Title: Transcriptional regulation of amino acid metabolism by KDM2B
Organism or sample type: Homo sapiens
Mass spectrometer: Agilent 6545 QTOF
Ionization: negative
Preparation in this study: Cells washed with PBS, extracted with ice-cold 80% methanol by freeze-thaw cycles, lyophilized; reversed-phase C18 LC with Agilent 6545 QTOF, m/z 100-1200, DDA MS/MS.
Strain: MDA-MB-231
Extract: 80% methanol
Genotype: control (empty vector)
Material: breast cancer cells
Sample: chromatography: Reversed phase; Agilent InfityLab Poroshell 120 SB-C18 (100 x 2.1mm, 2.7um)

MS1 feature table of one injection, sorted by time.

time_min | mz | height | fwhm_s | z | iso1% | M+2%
12.39 | 207.046 | 6.0e4 | 17 | - | - | -
12.39 | 401.088 | 3.4e5 | 3 | 1 | 22 | -
12.39 | 415.021 | 1.7e5 | 140 | - | - | -
12.39 | 321.057 | 1.4e5 | 5 | - | - | -
12.39 | 313.010 | 7.6e4 | 17 | - | - | -
12.39 | 575.016 | 3.8e4 | 5 | - | - | -
12.41 | 370.995 | 1.3e5 | 11 | - | - | -
12.41 | 344.996 | 9.8e4 | 5 | - | - | -
12.41 | 288.992 | 8.4e4 | 8 | - | - | -
12.41 | 380.999 | 7.6e4 | 5 | - | - | -
12.42 | 429.036 | 1.2e5 | 119 | - | - | -
12.42 | 268.986 | 1.2e5 | 8 | - | - | -
12.42 | 491.017 | 5.4e4 | 96 | - | - | -
12.42 | 573.020 | 4.0e4 | 41 | - | - | -
12.45 | 523.024 | 5.3e4 | 77 | - | - | -
12.45 | 194.030 | 3.9e4 | 76 | - | - | -
12.46 | 473.192 | 1.9e5 | 11 | 1 | 34 | -
12.46 | 399.026 | 1.1e5 | 6 | - | - | -
12.46 | 513.018 | 1.1e5 | 96 | - | - | -
12.46 | 427.020 | 9.1e4 | 117 | - | - | -
12.46 | 509.043 | 7.3e4 | 80 | - | - | -
12.46 | 193.030 | 7.1e4 | 33 | - | - | -
12.46 | 224.994 | 4.2e4 | 19 | - | - | -
12.47 | 477.038 | 8.8e4 | 105 | - | - | -
12.47 | 243.006 | 4.1e4 | 30 | - | - | -
12.48 | 213.149 | 6.0e4 | 5 | - | - | -
12.48 | 287.150 | 4.6e4 | 7 | - | - | -
12.50 | 365.005 | 8.7e4 | 3 | - | - | -
12.50 | 238.072 | 6.9e4 | 7 | - | - | -
12.50 | 533.027 | 4.7e4 | 61 | - | - | -
12.50 | 537.038 | 3.9e4 | 20 | - | - | -
12.51 | 453.016 | 1.8e5 | 6 | 1 | 15 | -
12.51 | 368.999 | 1.6e5 | 8 | - | - | -
12.51 | 371.015 | 1.2e5 | 11 | - | - | -
12.51 | 449.006 | 1.1e5 | 7 | - | - | -
12.53 | 283.001 | 8.5e4 | 45 | - | - | -
12.53 | 265.032 | 8.2e4 | 12 | - | - | -
12.54 | 403.021 | 1.2e5 | 10 | - | - | -
12.54 | 351.157 | 9.5e4 | 4 | 1 | 21 | -
12.54 | 305.150 | 5.0e4 | 3 | - | - | -
12.54 | 253.010 | 4.2e4 | 9 | - | - | -
12.55 | 199.133 | 1.0e5 | 5 | - | - | -
12.55 | 311.132 | 4.9e4 | 8 | - | - | -
12.56 | 275.058 | 3.3e5 | 93 | - | - | -
12.56 | 360.994 | 1.9e5 | 11 | - | - | -
12.56 | 495.028 | 1.1e5 | 122 | - | - | -
12.56 | 393.018 | 1.0e5 | 87 | - | - | -
12.56 | 269.139 | 7.3e4 | 5 | 1 | 15 | -
12.56 | 289.008 | 7.1e4 | 7 | - | - | -
12.56 | 297.135 | 6.3e4 | 4 | - | - | -
12.56 | 512.270 | 5.9e4 | 6 | 1 | 29 | -
12.56 | 521.008 | 4.2e4 | 7 | - | - | -
12.57 | 240.990 | 1.7e5 | 12 | - | - | -
12.57 | 481.013 | 1.3e5 | 112 | - | - | -
12.57 | 279.053 | 7.6e4 | 12 | - | - | -
12.57 | 160.975 | 6.0e4 | 15 | - | - | -
12.59 | 325.009 | 1.3e5 | 99 | 1 | 10 | -
12.59 | 417.213 | 1.2e5 | 5 | 1 | 23 | -
12.59 | 489.037 | 5.9e4 | 12 | - | - | -
12.60 | 186.998 | 5.8e4 | 11 | - | - | -
12.60 | 229.144 | 4.1e4 | 8 | - | - | -
12.61 | 332.998 | 1.2e5 | 64 | - | - | -
12.61 | 402.044 | 5.0e4 | 87 | - | - | -
12.61 | 321.057 | 1.5e5 | 15 | - | - | -
12.61 | 521.044 | 5.2e4 | 9 | - | - | -
12.61 | 273.135 | 4.4e4 | 3 | - | - | -
12.61 | 569.007 | 3.6e4 | 5 | - | - | -
12.63 | 447.027 | 1.7e5 | 144 | - | - | -
12.63 | 344.980 | 1.0e5 | 9 | - | - | -
12.63 | 288.992 | 9.6e4 | 6 | - | - | -
12.63 | 268.986 | 4.6e4 | 15 | - | - | -
12.63 | 229.009 | 4.3e4 | 4 | - | - | -
12.63 | 549.001 | 4.2e4 | 36 | - | - | -
12.63 | 575.035 | 3.9e4 | 18 | - | - | -
12.64 | 338.989 | 1.7e5 | 12 | 1 | 12 | -
12.64 | 464.187 | 6.4e4 | 4 | 1 | 29 | -
12.64 | 206.049 | 5.8e4 | 12 | - | - | -
12.64 | 490.997 | 5.4e4 | 5 | - | - | -
12.64 | 347.244 | 5.0e4 | 5 | - | - | -
12.64 | 565.032 | 4.4e4 | 55 | - | - | -
12.64 | 286.202 | 3.7e4 | 5 | - | - | -
12.64 | 280.984 | 8.1e4 | 5 | - | - | -
12.64 | 349.011 | 7.5e4 | 31 | - | - | -
12.65 | 201.113 | 5.9e4 | 4 | - | - | -
12.66 | 320.998 | 1.3e5 | 4 | - | - | -
12.66 | 493.013 | 7.7e4 | 66 | - | - | -
12.66 | 269.002 | 4.5e4 | 10 | - | - | -
12.68 | 376.985 | 1.8e5 | 41 | - | - | -
12.68 | 406.996 | 1.1e5 | 31 | - | - | -
12.68 | 259.155 | 6.2e4 | 7 | - | - | -
12.69 | 423.007 | 3.4e5 | 117 | - | - | -
12.69 | 374.990 | 1.8e5 | 56 | - | - | -
12.69 | 401.005 | 1.7e5 | 90 | - | - | -
12.69 | 385.011 | 1.6e5 | 152 | - | - | -
12.69 | 431.033 | 1.2e5 | 7 | - | - | -
12.69 | 310.994 | 6.6e4 | 34 | - | - | -
12.69 | 871.496 | 6.1e4 | 4 | 1 | 39 | 34
12.69 | 573.019 | 5.2e4 | 15 | - | - | -
12.70 | 585.020 | 3.6e4 | 17 | - | - | -
12.71 | 173.027 | 1.1e5 | 35 | - | - | -
